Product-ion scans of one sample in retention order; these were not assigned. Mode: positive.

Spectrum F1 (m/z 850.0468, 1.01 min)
807.9994; 10000
808.9885; 3062
340.0087; 1321
428.8289; 1132
448.0287; 1048
598.7975; 1027
654.6605; 1027
662.0307; 1027
640.8939; 1006
422.8562; 985
813.8747; 985
747.1299; 922
668.7532; 901
491.9395; 881
124.0388; 859
754.9146; 859
412.0043; 839
612.0280; 839

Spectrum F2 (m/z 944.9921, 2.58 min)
944.9910; 10000
322.1741; 6035
140.0722; 5860
577.8765; 5776
819.8341; 5172
591.0829; 4828
453.9047; 4569
564.9233; 4312
586.0721; 4312
690.9987; 4224
279.1201; 4137
676.0570; 4137
727.8253; 4052
941.3270; 3708
684.9504; 3534
706.8909; 3534
645.8702; 3190
716.8141; 3190

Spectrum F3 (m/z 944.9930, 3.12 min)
944.9937; 10000
670.8206; 4401
184.0916; 4199
687.4026; 4068
226.1143; 3734
381.7766; 3666
768.1066; 3666
148.8420; 3600
797.7802; 3600
756.5587; 3534
204.0913; 3267
716.8723; 3267
664.9640; 3201
678.8506; 3201
459.0648; 3067
718.7204; 3067
337.1115; 2999
879.9321; 2933

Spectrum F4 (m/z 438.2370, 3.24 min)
438.2414; 10000
177.0268; 3785
247.0843; 3352
312.8971; 3190
167.1189; 3134
345.4292; 3134
393.0805; 3134
232.0679; 3081
277.9589; 3028
256.9455; 2972
262.0852; 2866
337.1079; 2866
412.2179; 2810
269.0956; 2648
246.8468; 2433
287.0601; 2324
274.0421; 2109
335.9738; 2109

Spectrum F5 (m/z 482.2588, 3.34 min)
482.2649; 10000
337.1094; 4406
352.1639; 4125
414.4854; 4068
237.0518; 3617
127.0322; 3390
282.8489; 3277
392.0094; 3220
419.3969; 3107
351.0717; 3050
445.2056; 2993
306.9132; 2939
472.8303; 2939
277.8497; 2825
150.0012; 2655
203.1016; 2655
359.2498; 2655
278.9309; 2599

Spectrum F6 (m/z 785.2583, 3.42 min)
404.1250; 10000
405.1250; 2191
255.0729; 2030
326.1457; 2012
406.1251; 687
327.1464; 550
172.0409; 435

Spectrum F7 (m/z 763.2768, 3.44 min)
382.1418; 10000
365.1180; 4187
333.0880; 3918
383.1472; 3704
160.0417; 2057
249.0925; 1628
334.0929; 1592
224.1184; 1414
366.1234; 1377
382.0763; 1377
216.0616; 1270
304.0850; 1252
290.0979; 1234
432.1451; 1163
367.1220; 1145
426.1096; 1109
302.0916; 1091
418.9208; 1091

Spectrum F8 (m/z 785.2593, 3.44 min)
404.1243; 10000
405.1253; 2339
326.1450; 2231
327.1538; 2124
406.1252; 1888
167.1061; 1674
226.1227; 1588
356.0581; 1566
643.1203; 1331
516.0241; 1309
142.9692; 1266
472.8391; 1266
561.8474; 1266
406.1744; 1245
553.0285; 1202
213.8556; 1180
628.7234; 1180
246.0918; 1159

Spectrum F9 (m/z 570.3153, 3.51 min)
570.3127; 10000
258.1388; 5419
453.0330; 4708
219.1173; 4581
371.3390; 4066
381.0317; 4066
416.9052; 3678
343.9348; 3484
339.0417; 3355
246.0513; 3290
284.9242; 3290
449.9622; 3226
254.1366; 3161
337.1739; 3161
459.0015; 3161
475.8307; 3161
266.0750; 3098
470.6889; 3098

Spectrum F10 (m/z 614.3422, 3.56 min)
614.3404; 10000
267.2758; 2418
483.8819; 2233
379.9341; 2123
438.1034; 2088
326.1468; 2014
404.8251; 1977
451.1011; 1977
134.0634; 1941
362.9780; 1867
189.0878; 1831
424.0177; 1831
384.0251; 1795
387.0501; 1758
612.3079; 1684
435.7599; 1611
596.4645; 1611
80.9430; 1502

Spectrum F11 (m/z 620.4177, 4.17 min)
540.0026; 10000
133.0878; 8755
393.9669; 8594
285.9496; 5405
531.0745; 4434
147.1010; 4109
304.0050; 4055
205.0694; 3999
479.0880; 3945
322.2383; 3838
303.9253; 3730
397.1187; 3730
243.9383; 3621
298.2031; 3459
271.1179; 3352
475.1757; 3135
267.0516; 3081
191.1270; 3027

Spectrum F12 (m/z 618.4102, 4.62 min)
284.8617; 10000
233.1017; 9453
435.8804; 8491
323.2527; 8218
281.7968; 8081
338.1527; 8081
400.0876; 7944
533.7291; 7671
493.2718; 7261
579.8185; 7261
598.4958; 7261
424.6566; 7124
219.0319; 6987
359.6944; 6987
502.8945; 6851
440.0113; 6577
293.1376; 6440
543.8063; 6440

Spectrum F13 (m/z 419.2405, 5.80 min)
419.2374; 10000
175.9599; 1356
140.0722; 1316
191.1161; 1295
149.0240; 1276
306.9932; 1276
137.1328; 1235
403.1750; 1174
254.7960; 1133
267.1232; 1133
303.1531; 1113
336.2181; 1093
417.1566; 1073
165.1409; 1032
213.9834; 992
150.9717; 931
268.1151; 911
368.7271; 911

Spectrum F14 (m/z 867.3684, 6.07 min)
453.1669; 10000
454.1708; 3140
455.1661; 1147
437.1965; 935
456.1685; 531

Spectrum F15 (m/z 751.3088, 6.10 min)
437.1916; 10000
438.1945; 2590
439.2011; 1149
437.2607; 632
355.4166; 436

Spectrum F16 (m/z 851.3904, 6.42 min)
437.1937; 10000
438.1969; 3596
808.0084; 1466
84.0465; 1080
255.8315; 1049
159.0994; 1034
184.0691; 1034
549.0944; 1034
175.0908; 926
437.1263; 895
173.0739; 880
439.2032; 880
392.1510; 833
499.0191; 833
677.7897; 833
573.0698; 818
561.3430; 803
52.9263; 787

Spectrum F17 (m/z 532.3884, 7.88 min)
532.3887; 10000
376.9026; 3444
249.0977; 3208
330.7910; 2878
333.0037; 2878
257.1050; 2831
256.8182; 2500
291.0415; 2500
530.3958; 2500
517.2338; 2453
344.9567; 2359
355.0235; 2311
268.0500; 2264
224.9375; 2171
164.9341; 2076
488.7306; 2076
250.9176; 1982
309.9260; 1982

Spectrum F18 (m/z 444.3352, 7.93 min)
444.3346; 10000
297.1468; 2107
255.0753; 2075
397.2772; 2075
97.1033; 1854
167.0032; 1667
197.1874; 1667
253.0600; 1415
323.1989; 1415
217.0358; 1384
442.4288; 1352
136.0015; 1321
310.9205; 1321
135.0030; 1290
298.9485; 1290
228.0277; 1226
168.0375; 1132
318.8536; 1100

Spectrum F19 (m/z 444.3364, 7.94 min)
444.3360; 10000
170.9126; 3483
238.9621; 3213
273.2003; 3213
278.1046; 2850
152.8951; 2669
163.1187; 2669
261.2169; 2623
307.2368; 2081
216.0645; 1674
216.9391; 1674
393.1237; 1629
319.2299; 1448
424.4228; 1357
164.0110; 1312
441.3004; 1312
254.8276; 1267
304.1991; 1131

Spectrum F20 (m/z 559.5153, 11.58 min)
559.5148; 10000
158.9618; 3264
135.0053; 2216
162.0480; 2185
375.1520; 2065
229.0283; 2036
253.9202; 2036
112.0956; 1946
380.0617; 1946
163.0095; 1917
242.8528; 1857
336.9326; 1857
165.9259; 1826
185.0016; 1826
273.1805; 1826
236.9872; 1797
316.1933; 1797
226.9540; 1766

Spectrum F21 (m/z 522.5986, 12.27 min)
522.5920; 10000
216.9256; 2903
206.8961; 2137
135.0028; 2006
312.9439; 1952
455.1268; 1768
245.2357; 1742
244.8778; 1715
169.9867; 1688
254.2817; 1663
270.3143; 1663
282.2784; 1663
200.9520; 1636
485.9892; 1636
295.1501; 1610
133.9718; 1556
268.2914; 1531
377.1855; 1477

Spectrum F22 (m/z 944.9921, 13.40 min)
944.9978; 10000
713.1511; 2014
925.2573; 2014
634.6578; 1815
304.8893; 1783
941.8933; 1683
605.6848; 1617
451.9370; 1453
594.7223; 1453
786.4442; 1453
304.9865; 1420
794.5231; 1420
684.5803; 1387
538.8152; 1353
742.6255; 1353
778.5486; 1320
769.3849; 1287
854.8862; 1287

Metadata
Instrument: maXis
Run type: blank
Method: C18 reversed-phase, positive ESI, maXis qTOF
Title: Cross Sectional CF Sputum Samples
